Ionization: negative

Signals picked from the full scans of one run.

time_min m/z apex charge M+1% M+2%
11.53 427.076 5.5e4 - - -
11.53 277.145 4.6e4 - - -
11.53 441.070 4.1e4 - - -
11.53 389.017 4.1e4 - - -
11.53 233.011 4.0e4 - - -
11.53 309.993 3.9e4 - - -
11.55 438.023 2.5e5 - - -
11.56 352.042 1.5e5 - - -
11.56 533.088 1.1e5 - - -
11.56 134.048 1.1e5 - - -
11.56 373.021 5.3e4 - - -
11.56 244.986 4.5e4 - - -
11.56 366.039 3.9e4 - - -
11.58 134.990 2.7e5 - - -
11.58 142.051 9.5e4 - - -
11.58 422.801 8.9e4 - - -
11.58 445.005 8.4e4 - - -
11.58 227.202 6.7e4 - - -
11.58 230.987 5.8e4 - - -
11.58 143.035 5.2e4 - - -
11.58 557.082 3.7e4 - - -
11.60 350.042 2.8e5 - - -
11.60 235.046 4.9e4 - - -
11.61 336.011 1.3e5 - - -
11.61 171.140 9.6e4 - - -
11.61 682.999 7.5e4 - - -
11.61 101.036 5.2e4 - - -
11.61 385.009 4.2e4 - - -
11.61 368.978 3.7e4 - - -
11.63 422.977 4.1e4 - - -
11.63 157.012 3.8e5 - - -
11.63 72.993 1.3e5 - - -
11.63 422.787 1.2e5 - - -
11.63 689.010 8.8e4 - - -
11.63 207.007 8.6e4 - - -
11.63 668.029 5.8e4 - - -
11.63 387.016 5.7e4 1 41 -
11.63 466.988 4.0e4 - - -
11.66 87.009 4.0e5 - - -
11.66 334.011 3.3e5 - - -
11.66 154.999 2.3e5 - - -
11.66 474.976 8.6e4 - - -
11.66 123.057 4.6e4 - - -
11.66 83.025 4.4e4 - - -
11.66 174.013 4.3e4 - - -
11.66 444.009 4.1e4 - - -
11.66 644.123 3.7e4 - - -
11.66 134.996 3.6e4 - - -
11.68 334.047 1.0e5 - - -
11.68 426.070 1.7e5 - - -
11.68 81.046 9.3e4 - - -
11.68 135.019 9.1e4 - - -
11.68 534.996 6.8e4 - - -
11.68 96.009 6.7e4 - - -
11.68 438.996 6.5e4 - - -
11.68 263.022 5.7e4 - - -
11.68 337.012 5.0e4 - - -
11.68 381.009 4.4e4 - - -
11.70 556.981 3.8e4 - - -
11.71 135.073 2.9e5 - - -
11.71 365.022 1.1e5 1 16 -
11.71 535.085 9.1e4 2 52 -
11.71 423.260 8.9e4 - - -
11.71 744.088 8.4e4 - - -
11.71 304.983 7.7e4 - - -
11.71 371.540 6.8e4 - - -
11.71 172.986 5.9e4 - - -
11.71 109.041 5.8e4 - - -
11.71 244.971 5.3e4 - - -
11.71 171.067 4.9e4 - - -
11.71 645.044 4.7e4 - - -
11.71 277.057 4.1e4 - - -
11.73 293.050 1.9e5 1 12 -
11.73 338.067 5.2e5 1 15 -
11.73 335.044 4.3e5 - - -
11.73 365.035 2.2e5 1 16 -
11.73 667.027 2.0e5 - - -
11.73 151.040 1.4e5 - - -
11.73 239.004 1.1e5 - - -
11.73 643.120 8.7e4 - - -
11.73 115.077 8.6e4 - - -
11.73 115.040 7.9e4 - - -
11.73 291.088 7.6e4 - - -
11.73 171.103 6.9e4 - - -
11.73 122.025 6.1e4 - - -
11.73 114.056 6.0e4 - - -
11.73 102.020 5.0e4 - - -
11.73 301.035 4.0e4 - - -
11.73 95.025 4.0e4 - - -
11.73 220.179 3.9e4 - - -
11.73 480.984 3.9e4 - - -
11.73 364.054 3.9e4 - - -
11.73 168.031 3.6e4 - - -
11.75 404.029 9.2e4 - - -
11.76 112.988 3.7e5 - - -
11.76 71.014 3.1e5 - - -
11.76 80.965 1.2e5 - - -
11.76 177.041 8.3e4 - - -
11.76 161.046 8.1e4 - - -
11.76 157.087 5.8e4 - - -
11.76 318.048 5.2e4 - - -
11.76 336.058 4.1e4 - - -
11.76 190.036 3.9e4 - - -
11.76 675.014 3.8e4 - - -
11.76 275.041 3.6e4 - - -
11.78 131.035 1.9e5 - - -
11.78 568.073 7.1e4 - - -
11.78 336.047 6.9e4 - - -
11.78 465.984 4.9e4 - - -
11.78 143.035 4.8e4 - - -
11.78 134.996 3.8e4 - - -
11.81 87.009 4.3e5 - - -
11.81 91.022 1.8e5 - - -
11.81 483.044 1.3e5 1 15 -
11.81 168.982 1.3e5 - - -
11.81 395.029 8.5e4 1 29 -
11.81 427.043 7.6e4 - - -
11.81 145.051 5.3e4 - - -
11.81 101.061 4.7e4 - - -
11.81 482.048 3.9e4 - - -
11.81 309.047 3.8e4 - - -
11.81 424.056 3.6e4 - - -
11.83 267.036 4.9e5 - - -
11.83 135.025 3.6e5 - - -
11.83 116.035 9.8e4 - - -
11.83 439.036 9.8e4 1 14 -
11.83 82.030 7.1e4 - - -
11.83 280.984 3.9e4 - - -
11.85 424.042 5.1e5 - - -
11.85 440.999 7.3e4 - - -
11.86 135.074 1.3e5 - - -
11.86 348.058 5.2e4 - - -
11.86 148.034 4.8e4 - - -
11.88 417.054 6.4e4 - - -
11.88 841.158 2.1e5 1 33 -
11.88 863.137 6.1e4 - - -
11.88 268.040 5.2e4 - - -
11.88 193.036 4.6e4 - - -
11.91 87.009 3.9e5 - - -
11.91 427.055 1.5e5 1 22 -
11.91 393.049 1.3e5 - - -
11.91 353.054 9.1e4 - - -
11.91 205.036 8.2e4 - - -
11.91 616.153 6.6e4 - - -
11.91 819.172 6.4e4 - - -
11.91 158.010 5.5e4 - - -
11.91 144.031 5.3e4 - - -
11.91 392.053 4.6e4 - - -
11.91 94.030 3.7e4 - - -
11.91 179.020 3.7e4 - - -
11.94 304.997 4.5e5 1 10 -
11.94 308.073 3.1e5 - - -
11.94 312.008 2.8e5 - - -
11.94 100.988 1.6e5 - - -
11.94 337.042 1.5e5 1 17 -
11.94 349.042 1.5e5 - - -
11.94 588.077 1.3e5 - - -
11.94 134.048 9.7e4 - - -
11.94 279.036 9.4e4 - - -
11.94 247.008 9.0e4 - - -
11.94 188.021 8.3e4 - - -
11.94 126.020 6.6e4 - - -
11.94 154.015 5.7e4 - - -
11.94 843.161 5.6e4 - - -
11.94 166.976 5.2e4 - - -
11.94 119.035 4.3e4 - - -
11.94 129.039 4.2e4 - - -
11.94 406.045 3.8e4 - - -
11.96 338.967 2.4e5 1 8 -
11.96 306.067 1.5e5 2 50 -
11.96 416.944 5.4e4 - - -
11.96 340.983 5.2e4 - - -
11.96 235.027 5.1e4 - - -
11.96 102.028 3.6e4 - - -
11.99 462.083 4.5e4 - - -
12.01 633.131 3.3e5 1 28 11
12.01 381.049 2.4e5 - - -
12.01 667.068 1.2e5 1 29 61
12.01 322.972 7.5e4 - - -
12.01 649.104 3.9e4 - - -
12.01 75.009 4.5e5 - - -
12.01 87.009 3.9e5 - - -
12.01 307.012 3.5e5 - - -
12.01 304.000 1.4e5 - - -
12.01 306.016 1.1e5 - - -
12.01 221.939 1.1e5 - - -
12.01 128.968 8.0e4 - - -
12.01 380.053 7.1e4 - - -
12.01 408.060 6.6e4 - - -
12.01 269.943 6.6e4 - - -
12.01 269.015 6.5e4 - - -
12.01 318.993 4.9e4 - - -
12.01 88.965 4.9e4 - - -
12.01 272.010 4.3e4 - - -
12.01 391.983 4.3e4 - - -
12.01 639.138 4.1e4 - - -
12.01 425.074 3.7e4 - - -
12.01 331.032 3.6e4 - - -
12.03 298.918 4.1e5 - - -
12.03 308.575 7.2e4 - - -
